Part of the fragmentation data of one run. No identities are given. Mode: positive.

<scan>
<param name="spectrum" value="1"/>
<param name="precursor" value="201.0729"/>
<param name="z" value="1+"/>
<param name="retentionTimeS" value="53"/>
<mz>139.0708 142.0848 145.0632 145.0995 159.0787 159.1146 173.0578 173.0694 173.0951 173.1307 177.0690 183.0779 183.1162 184.0948 195.0783 201.0729</mz>
<intensity>1 1 1 1 1 1 1 1 2 1 3 1 1 1 1 100</intensity>
</scan>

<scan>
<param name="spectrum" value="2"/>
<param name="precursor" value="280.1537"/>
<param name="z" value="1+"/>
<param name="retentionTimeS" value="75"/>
<mz>190.0867 204.1583 206.0798 216.1386 234.0775 236.0911 244.0979 248.0918 252.0861 262.0676 262.1043 262.1421 262.1999 263.1026 280.1544</mz>
<intensity>1 6 1 1 1 1 1 1 1 2 3 2 3 1 100</intensity>
</scan>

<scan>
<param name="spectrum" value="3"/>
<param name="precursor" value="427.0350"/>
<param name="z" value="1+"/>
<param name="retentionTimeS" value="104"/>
<mz>213.0853 241.1181 244.0791 253.1163 257.0755 269.1116 271.1270 283.1270 285.1066 299.1218 300.1294 363.1178 391.1120 409.1201 427.0335</mz>
<intensity>3 4 4 2 3 70 29 3 4 12 5 3 3 4 100</intensity>
</scan>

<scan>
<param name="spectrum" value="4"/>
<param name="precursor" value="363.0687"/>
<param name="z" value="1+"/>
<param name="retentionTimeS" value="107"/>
<mz>142.9379 243.1188 273.1210 283.1113 289.1144 299.0973 303.0934 317.1096 317.1448 319.1265 335.1223 345.0645 345.1045 345.1428 346.0892 363.0678</mz>
<intensity>1 6 1 2 1 1 1 2 1 1 1 1 3 1 1 100</intensity>
</scan>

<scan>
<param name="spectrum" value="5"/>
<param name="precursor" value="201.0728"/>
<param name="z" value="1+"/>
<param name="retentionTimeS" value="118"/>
<mz>145.0643 145.1007 155.0853 157.1006 159.0798 173.0591 173.0706 173.0947 176.0615 177.0687 183.0799 195.0791 201.0733</mz>
<intensity>1 1 1 1 1 2 1 2 1 5 1 1 100</intensity>
</scan>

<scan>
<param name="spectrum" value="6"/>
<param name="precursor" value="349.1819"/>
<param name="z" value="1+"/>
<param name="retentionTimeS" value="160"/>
<mz>184.9590 243.1017 257.1181 285.0787 285.1147 286.1068 287.1384 289.0780 289.1157 303.0909 303.1324 304.1138 305.1482 313.1143 317.1118 321.1081 321.1442 331.0887 331.1271 331.1634 332.1119 349.1785</mz>
<intensity>1 1 1 1 1 1 4 1 2 2 6 2 3 2 3 1 2 3 16 4 2 100</intensity>
</scan>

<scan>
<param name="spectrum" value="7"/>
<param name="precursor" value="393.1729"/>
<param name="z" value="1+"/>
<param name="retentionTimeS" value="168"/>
<mz>305.1546 331.1707 333.1060 333.1446 335.1635 347.1229 347.1658 361.1391 375.1143 375.1549 376.1410 393.1702</mz>
<intensity>1 1 1 1 1 1 2 1 1 2 1 100</intensity>
</scan>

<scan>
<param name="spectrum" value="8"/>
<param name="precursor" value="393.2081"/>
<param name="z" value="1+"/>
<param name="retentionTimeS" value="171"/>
<mz>375.1559 393.2075</mz>
<intensity>1 100</intensity>
</scan>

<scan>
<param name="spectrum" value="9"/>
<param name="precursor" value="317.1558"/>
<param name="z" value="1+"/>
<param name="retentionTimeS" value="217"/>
<mz>199.1317 317.1548</mz>
<intensity>1 100</intensity>
</scan>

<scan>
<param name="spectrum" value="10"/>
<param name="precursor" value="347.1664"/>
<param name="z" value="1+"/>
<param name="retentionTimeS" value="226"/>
<mz>283.1309 287.0981 287.1309 301.1129 301.1461 311.1275 315.0951 315.1314 319.1255 329.1078 329.1443 329.1821 347.1625</mz>
<intensity>1 1 1 1 1 1 1 2 1 2 2 1 100</intensity>
</scan>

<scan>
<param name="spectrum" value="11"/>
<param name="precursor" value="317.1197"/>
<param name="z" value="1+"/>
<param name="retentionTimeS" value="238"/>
<mz>317.1198 317.1531</mz>
<intensity>100 14</intensity>
</scan>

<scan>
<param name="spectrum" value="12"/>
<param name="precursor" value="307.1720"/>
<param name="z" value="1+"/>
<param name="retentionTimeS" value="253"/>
<mz>185.1354 186.1387 307.1715</mz>
<intensity>100 8 74</intensity>
</scan>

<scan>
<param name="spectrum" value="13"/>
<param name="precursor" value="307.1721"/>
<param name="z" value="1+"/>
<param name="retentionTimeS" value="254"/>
<mz>185.1354 186.1387 307.1714</mz>
<intensity>100 8 85</intensity>
</scan>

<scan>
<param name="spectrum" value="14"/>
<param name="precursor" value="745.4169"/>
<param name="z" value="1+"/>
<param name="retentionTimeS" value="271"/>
<mz>745.4144 745.5284 745.5812</mz>
<intensity>100 3 3</intensity>
</scan>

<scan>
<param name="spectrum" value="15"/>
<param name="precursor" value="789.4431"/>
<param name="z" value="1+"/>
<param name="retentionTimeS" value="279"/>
<mz>789.4395 789.5627 789.6202</mz>
<intensity>100 4 3</intensity>
</scan>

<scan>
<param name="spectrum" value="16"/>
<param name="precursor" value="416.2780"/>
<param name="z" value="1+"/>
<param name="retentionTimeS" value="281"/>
<mz>138.1271 190.1574 259.1315 274.2148 352.2591 370.2686 380.2571 398.2664</mz>
<intensity>5 16 4 40 4 4 10 100</intensity>
</scan>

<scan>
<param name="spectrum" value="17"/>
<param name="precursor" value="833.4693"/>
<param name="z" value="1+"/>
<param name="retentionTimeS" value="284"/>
<mz>833.4660 833.6632</mz>
<intensity>100 3</intensity>
</scan>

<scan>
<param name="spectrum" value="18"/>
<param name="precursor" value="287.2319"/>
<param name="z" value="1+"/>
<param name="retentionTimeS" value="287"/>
<mz>264.0002</mz>
<intensity>100</intensity>
</scan>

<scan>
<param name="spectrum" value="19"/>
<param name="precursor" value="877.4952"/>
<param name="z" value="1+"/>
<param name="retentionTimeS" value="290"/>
<mz>877.4915</mz>
<intensity>100</intensity>
</scan>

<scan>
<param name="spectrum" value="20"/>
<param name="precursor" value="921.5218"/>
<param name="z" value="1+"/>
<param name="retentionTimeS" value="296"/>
<mz>921.5173 921.6713 921.7463</mz>
<intensity>100 5 4</intensity>
</scan>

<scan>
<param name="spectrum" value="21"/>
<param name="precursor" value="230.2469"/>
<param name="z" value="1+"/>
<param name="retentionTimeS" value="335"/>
<mz>212.2361 230.2464</mz>
<intensity>20 100</intensity>
</scan>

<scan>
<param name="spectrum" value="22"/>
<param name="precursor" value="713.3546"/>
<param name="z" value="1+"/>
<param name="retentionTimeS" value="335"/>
<mz>58.9933 65.0030 89.0588 105.0691 109.0640 115.0937 133.1002 141.9683 151.0740 184.0733 193.9595 232.1731 260.2686 268.7050 317.1231 544.0172 706.5387</mz>
<intensity>52 50 62 49 60 50 60 50 57 100 48 55 49 56 54 65 59</intensity>
</scan>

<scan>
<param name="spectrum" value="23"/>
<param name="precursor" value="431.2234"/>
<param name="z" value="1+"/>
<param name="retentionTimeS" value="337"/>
<mz>307.1668 311.1627 325.1427 325.1777 335.1258 339.1563 349.1771 353.1414 353.1730 357.1697 367.1504 367.1843 371.1500 371.1816 385.1617 385.1996 387.1781 395.1855 399.1808 413.1512 413.2009 431.2183</mz>
<intensity>3 3 4 3 3 4 3 4 4 4 5 5 5 4 6 4 4 5 3 7 5 100</intensity>
</scan>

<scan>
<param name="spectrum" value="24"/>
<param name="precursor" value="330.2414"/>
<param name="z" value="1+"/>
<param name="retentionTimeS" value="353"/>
<mz>329.1918 330.2405</mz>
<intensity>2 100</intensity>
</scan>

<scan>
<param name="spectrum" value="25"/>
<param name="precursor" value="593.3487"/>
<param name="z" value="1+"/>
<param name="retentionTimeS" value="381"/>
<mz>82.9558 89.0588 91.0538 93.0686 109.0635 121.0636 133.0852 135.0796 136.1316 145.1002 163.0738 195.0611 195.1157 203.1028 241.1626 271.0946 292.0531 343.8820 377.1529 451.8820 545.7992 593.3505</mz>
<intensity>2 3 3 3 3 2 2 3 2 2 3 2 3 2 2 2 2 2 2 2 2 100</intensity>
</scan>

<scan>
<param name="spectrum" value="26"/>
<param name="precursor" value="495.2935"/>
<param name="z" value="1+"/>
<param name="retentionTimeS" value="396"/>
<mz>123.0797 165.0897 173.0948 175.1105 187.1469 189.1261 191.1056 213.1262 217.1216 257.1514 297.1813 309.1830 315.2285 323.1962 327.1947 339.2298 341.2093 351.1927 369.2037 383.2198 385.2332 463.1874</mz>
<intensity>34 31 33 35 35 30 33 32 34 39 31 57 100 48 65 45 44 44 36 33 39 43</intensity>
</scan>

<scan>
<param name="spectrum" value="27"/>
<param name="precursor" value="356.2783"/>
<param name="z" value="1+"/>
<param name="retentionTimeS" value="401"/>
<mz>58.0646 81.0692 84.0801 123.1159 140.1424 154.1218 186.1479 217.1423 310.1841 327.2304 338.1396 338.1762 356.2804</mz>
<intensity>11 1 2 14 11 1 1 3 1 1 1 1 100</intensity>
</scan>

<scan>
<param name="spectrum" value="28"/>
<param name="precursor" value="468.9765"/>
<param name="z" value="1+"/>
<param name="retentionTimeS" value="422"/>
<mz>169.0122 174.0665 175.0743 186.0148 300.9703 324.0612 326.9499 342.0721 468.9751</mz>
<intensity>5 11 5 2 1 1 1 1 100</intensity>
</scan>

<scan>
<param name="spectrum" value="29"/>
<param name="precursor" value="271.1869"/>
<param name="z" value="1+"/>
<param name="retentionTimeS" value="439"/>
<mz>240.2307 254.2463 271.1888</mz>
<intensity>100 14 42</intensity>
</scan>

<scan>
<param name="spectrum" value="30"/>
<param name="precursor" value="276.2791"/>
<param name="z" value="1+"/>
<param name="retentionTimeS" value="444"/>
<mz>258.2676 276.2783</mz>
<intensity>1 100</intensity>
</scan>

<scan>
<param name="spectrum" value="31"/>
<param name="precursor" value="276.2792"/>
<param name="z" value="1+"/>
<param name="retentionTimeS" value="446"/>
<mz>258.2686 276.2784</mz>
<intensity>1 100</intensity>
</scan>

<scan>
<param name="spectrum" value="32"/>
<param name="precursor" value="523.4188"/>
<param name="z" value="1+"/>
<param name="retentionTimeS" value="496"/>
<mz>63.9656 73.0641 107.9932 119.0852 126.1535 127.0026 161.1093 217.9957 272.0638 341.0946 487.9220</mz>
<intensity>18 100 18 16 17 18 17 19 18 37 18</intensity>
</scan>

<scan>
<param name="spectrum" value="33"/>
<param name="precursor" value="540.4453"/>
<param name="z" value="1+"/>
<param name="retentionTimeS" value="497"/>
<mz>59.0379 74.0832 89.0224 89.0586 98.0652 105.0701 133.0844 157.1206 180.0859 184.0723 187.8194 241.1781 402.0664 443.2571 476.1464 481.4272 490.7675 508.2499</mz>
<intensity>6 6 6 12 6 6 7 12 7 19 6 100 10 7 8 6 6 7</intensity>
</scan>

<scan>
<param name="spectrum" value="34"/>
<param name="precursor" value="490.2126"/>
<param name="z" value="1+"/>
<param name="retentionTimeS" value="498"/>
<mz>147.0795 283.0504 359.1535 403.1429</mz>
<intensity>100 17 13 23</intensity>
</scan>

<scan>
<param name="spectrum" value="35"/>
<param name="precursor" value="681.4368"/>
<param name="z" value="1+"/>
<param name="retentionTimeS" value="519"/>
<mz>184.0720 681.4348</mz>
<intensity>2 100</intensity>
</scan>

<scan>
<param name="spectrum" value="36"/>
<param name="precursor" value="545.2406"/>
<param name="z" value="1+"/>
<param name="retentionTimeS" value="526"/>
<mz>121.0997 203.0453 261.0919 273.1231 417.2211 545.2477</mz>
<intensity>4 85 5 100 10 8</intensity>
</scan>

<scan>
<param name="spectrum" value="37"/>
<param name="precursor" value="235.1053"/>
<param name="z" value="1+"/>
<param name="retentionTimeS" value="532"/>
<mz>111.0529 151.0383 152.0415 235.1050</mz>
<intensity>22 55 3 100</intensity>
</scan>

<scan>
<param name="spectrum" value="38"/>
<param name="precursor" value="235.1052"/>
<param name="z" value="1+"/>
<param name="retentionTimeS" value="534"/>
<mz>111.0528 151.0380 235.1046</mz>
<intensity>17 47 100</intensity>
</scan>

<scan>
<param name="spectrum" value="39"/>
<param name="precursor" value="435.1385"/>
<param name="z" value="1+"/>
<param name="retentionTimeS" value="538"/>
<mz>121.0392 243.0455 389.1058 394.1094 407.1163 412.1215 417.2752 430.1327 435.1389</mz>
<intensity>3 4 21 12 26 100 7 29 16</intensity>
</scan>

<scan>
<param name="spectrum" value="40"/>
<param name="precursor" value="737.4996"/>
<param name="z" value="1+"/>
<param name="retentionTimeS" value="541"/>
<mz>184.0718 737.4979</mz>
<intensity>1 100</intensity>
</scan>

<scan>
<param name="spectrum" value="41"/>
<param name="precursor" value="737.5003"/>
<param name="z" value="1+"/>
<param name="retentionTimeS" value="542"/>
<mz>737.4985</mz>
<intensity>100</intensity>
</scan>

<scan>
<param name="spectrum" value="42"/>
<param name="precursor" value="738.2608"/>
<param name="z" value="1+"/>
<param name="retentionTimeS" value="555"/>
<mz>132.1010 184.0718 192.1216 400.2305 440.2603 480.2923 574.3695 575.3727 576.3849 577.3884 610.3470 738.2550</mz>
<intensity>7 3 4 6 4 4 100 35 31 10 5 3</intensity>
</scan>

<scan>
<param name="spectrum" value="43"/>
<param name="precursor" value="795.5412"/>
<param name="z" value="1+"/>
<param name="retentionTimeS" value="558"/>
<mz>184.0730 795.5393</mz>
<intensity>1 100</intensity>
</scan>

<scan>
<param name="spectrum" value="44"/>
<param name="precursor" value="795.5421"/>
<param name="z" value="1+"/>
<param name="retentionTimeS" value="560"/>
<mz>795.5388 795.6639 795.7216</mz>
<intensity>100 4 4</intensity>
</scan>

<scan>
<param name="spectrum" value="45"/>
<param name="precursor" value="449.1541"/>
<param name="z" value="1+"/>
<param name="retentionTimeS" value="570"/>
<mz>383.0946 403.1214 408.1257 421.1319 426.1372 431.0688 444.1478 449.1516</mz>
<intensity>6 36 13 48 100 9 35 14</intensity>
</scan>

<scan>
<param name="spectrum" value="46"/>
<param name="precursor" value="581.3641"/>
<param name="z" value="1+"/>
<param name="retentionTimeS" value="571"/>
<mz>184.0722 185.0755 440.3431 581.3627</mz>
<intensity>19 4 1 100</intensity>
</scan>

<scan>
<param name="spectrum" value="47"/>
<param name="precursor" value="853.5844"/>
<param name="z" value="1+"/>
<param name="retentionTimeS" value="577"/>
<mz>184.0716 322.2088 450.9758 529.2733 853.5789</mz>
<intensity>3 1 1 1 100</intensity>
</scan>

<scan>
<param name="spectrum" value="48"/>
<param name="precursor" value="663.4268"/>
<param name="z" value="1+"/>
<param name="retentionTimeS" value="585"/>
<mz>89.0588 124.9989 133.0851 169.0254 184.0721 663.4248</mz>
<intensity>1 3 1 2 15 100</intensity>
</scan>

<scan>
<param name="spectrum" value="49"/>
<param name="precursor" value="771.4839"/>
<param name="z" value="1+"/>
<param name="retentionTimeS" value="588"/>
<mz>771.4810 771.6039 771.6555</mz>
<intensity>100 3 3</intensity>
</scan>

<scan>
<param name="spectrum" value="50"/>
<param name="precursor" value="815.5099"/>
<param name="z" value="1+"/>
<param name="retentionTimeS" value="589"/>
<mz>184.0719 487.2829 815.5067</mz>
<intensity>1 1 100</intensity>
</scan>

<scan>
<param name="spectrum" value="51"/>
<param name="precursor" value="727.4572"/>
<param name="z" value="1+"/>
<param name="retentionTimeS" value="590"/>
<mz>727.4543</mz>
<intensity>100</intensity>
</scan>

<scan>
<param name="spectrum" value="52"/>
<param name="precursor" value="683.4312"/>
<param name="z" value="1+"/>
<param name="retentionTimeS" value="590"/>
<mz>683.4296</mz>
<intensity>100</intensity>
</scan>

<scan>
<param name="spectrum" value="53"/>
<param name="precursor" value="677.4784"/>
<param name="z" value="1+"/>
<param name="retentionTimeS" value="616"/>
<mz>677.4765</mz>
<intensity>100</intensity>
</scan>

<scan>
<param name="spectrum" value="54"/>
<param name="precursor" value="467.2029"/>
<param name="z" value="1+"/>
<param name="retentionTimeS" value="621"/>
<mz>198.9635 242.9531 311.0880 312.0913 355.0775 356.0807 467.2019</mz>
<intensity>44 33 54 6 100 13 96</intensity>
</scan>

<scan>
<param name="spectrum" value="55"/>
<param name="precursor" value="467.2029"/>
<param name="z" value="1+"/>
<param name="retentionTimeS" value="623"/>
<mz>198.9636 242.9532 311.0881 312.0913 355.0776 356.0808 467.2020</mz>
<intensity>44 34 54 6 100 13 95</intensity>
</scan>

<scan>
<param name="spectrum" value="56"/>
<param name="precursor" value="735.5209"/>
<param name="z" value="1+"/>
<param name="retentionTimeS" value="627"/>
<mz>735.5182</mz>
<intensity>100</intensity>
</scan>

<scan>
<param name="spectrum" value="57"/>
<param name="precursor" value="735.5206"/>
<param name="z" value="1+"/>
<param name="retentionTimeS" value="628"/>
<mz>735.5171</mz>
<intensity>100</intensity>
</scan>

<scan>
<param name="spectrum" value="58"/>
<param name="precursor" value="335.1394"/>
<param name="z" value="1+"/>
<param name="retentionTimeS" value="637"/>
<mz>59.9561 64.0335 86.9393 100.9406 128.8375 133.1534 133.8344 137.0236 174.9672 216.7646 282.2227 283.9319 316.6744 325.1932 335.1383</mz>
<intensity>36 37 37 35 43 34 36 39 37 46 90 36 39 49 100</intensity>
</scan>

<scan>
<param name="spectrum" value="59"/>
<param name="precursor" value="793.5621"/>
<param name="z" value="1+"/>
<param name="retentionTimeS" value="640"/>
<mz>793.5589 793.7419</mz>
<intensity>100 3</intensity>
</scan>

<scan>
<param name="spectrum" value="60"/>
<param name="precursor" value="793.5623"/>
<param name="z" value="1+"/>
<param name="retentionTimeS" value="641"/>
<mz>184.0728 793.5581</mz>
<intensity>1 100</intensity>
</scan>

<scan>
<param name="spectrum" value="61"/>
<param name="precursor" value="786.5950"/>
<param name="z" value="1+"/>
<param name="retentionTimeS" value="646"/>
<mz>524.3649 525.3611 542.3744 543.3735 580.4208 599.4343 786.5917</mz>
<intensity>1 1 2 1 1 1 100</intensity>
</scan>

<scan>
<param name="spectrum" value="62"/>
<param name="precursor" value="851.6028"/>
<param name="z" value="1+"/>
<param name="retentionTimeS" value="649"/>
<mz>851.5994 851.7371 851.8033</mz>
<intensity>100 4 4</intensity>
</scan>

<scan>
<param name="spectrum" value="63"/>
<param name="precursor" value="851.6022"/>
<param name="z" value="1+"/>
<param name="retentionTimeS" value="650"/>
<mz>851.5991 851.7380 851.8029</mz>
<intensity>100 3 3</intensity>
</scan>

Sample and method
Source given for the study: environmental samples
Mass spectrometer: LTQ Orbitrap Elite
Material: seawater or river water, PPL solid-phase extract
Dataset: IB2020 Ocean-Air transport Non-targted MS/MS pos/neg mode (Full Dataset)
